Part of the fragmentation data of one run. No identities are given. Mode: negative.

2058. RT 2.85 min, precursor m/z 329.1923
61.990 100
130.086 6
257.925 6

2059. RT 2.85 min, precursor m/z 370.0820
61.988 100
134.050 100
74.023 50
248.098 50
352.033 50

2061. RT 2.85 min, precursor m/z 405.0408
134.045 100
261.073 45
157.030 26
59.013 8
107.032 5
135.051 5
233.109 5
270.102 5
396.127 5

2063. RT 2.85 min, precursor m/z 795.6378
795.640 100
687.548 74
92.926 15
688.543 7
685.534 6
745.543 5
737.523 2
745.520 2
745.582 2

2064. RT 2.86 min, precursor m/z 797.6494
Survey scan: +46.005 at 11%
797.647 100
795.648 31
94.928 12
92.929 6
687.548 4
745.551 4
745.593 3
168.039 2
168.050 2
745.501 2
747.521 2
747.551 2
795.152 2
795.525 2

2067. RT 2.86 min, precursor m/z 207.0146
43.003 100
148.870 50
163.008 50
117.006 25

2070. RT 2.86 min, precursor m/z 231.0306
74.028 100
87.012 37
75.008 12
109.037 12
126.001 12
153.064 12
153.101 12
163.002 12
185.090 12

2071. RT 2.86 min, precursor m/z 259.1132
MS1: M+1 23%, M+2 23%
74.023 100
181.135 40
214.923 40
41.999 20
43.001 20
111.051 20
111.063 20
124.105 20
198.951 20
240.907 20

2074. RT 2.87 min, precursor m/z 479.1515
344.095 100
479.148 34
283.260 11
134.048 8
254.228 8
214.025 5
345.102 5

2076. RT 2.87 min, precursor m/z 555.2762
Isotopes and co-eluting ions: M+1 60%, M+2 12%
555.280 100
327.229 76
283.243 63
500.304 42
303.233 31
134.048 21
152.994 21
229.195 21
281.249 21
344.103 21
463.236 21
500.269 21
506.309 21
506.325 21
207.022 10
208.016 10
227.026 10
227.038 10
245.035 10
249.174 10
259.244 10
263.013 10
326.053 10
328.221 10
358.266 10
452.209 10
481.226 10
482.074 10
498.291 10
498.721 10
500.109 10

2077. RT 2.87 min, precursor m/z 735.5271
685.530 100
555.280 14
327.226 11
555.256 8
661.521 8
686.516 8
283.250 6

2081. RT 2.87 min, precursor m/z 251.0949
129.037 100
147.047 62
43.001 25
251.092 19
99.025 10
131.051 9
61.012 5
135.030 5
61.006 4
85.014 4
101.026 4
163.002 4
233.074 4

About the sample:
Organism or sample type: Homo sapiens
Acquired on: ABI Sciex 6600 TripleTOF
Preparation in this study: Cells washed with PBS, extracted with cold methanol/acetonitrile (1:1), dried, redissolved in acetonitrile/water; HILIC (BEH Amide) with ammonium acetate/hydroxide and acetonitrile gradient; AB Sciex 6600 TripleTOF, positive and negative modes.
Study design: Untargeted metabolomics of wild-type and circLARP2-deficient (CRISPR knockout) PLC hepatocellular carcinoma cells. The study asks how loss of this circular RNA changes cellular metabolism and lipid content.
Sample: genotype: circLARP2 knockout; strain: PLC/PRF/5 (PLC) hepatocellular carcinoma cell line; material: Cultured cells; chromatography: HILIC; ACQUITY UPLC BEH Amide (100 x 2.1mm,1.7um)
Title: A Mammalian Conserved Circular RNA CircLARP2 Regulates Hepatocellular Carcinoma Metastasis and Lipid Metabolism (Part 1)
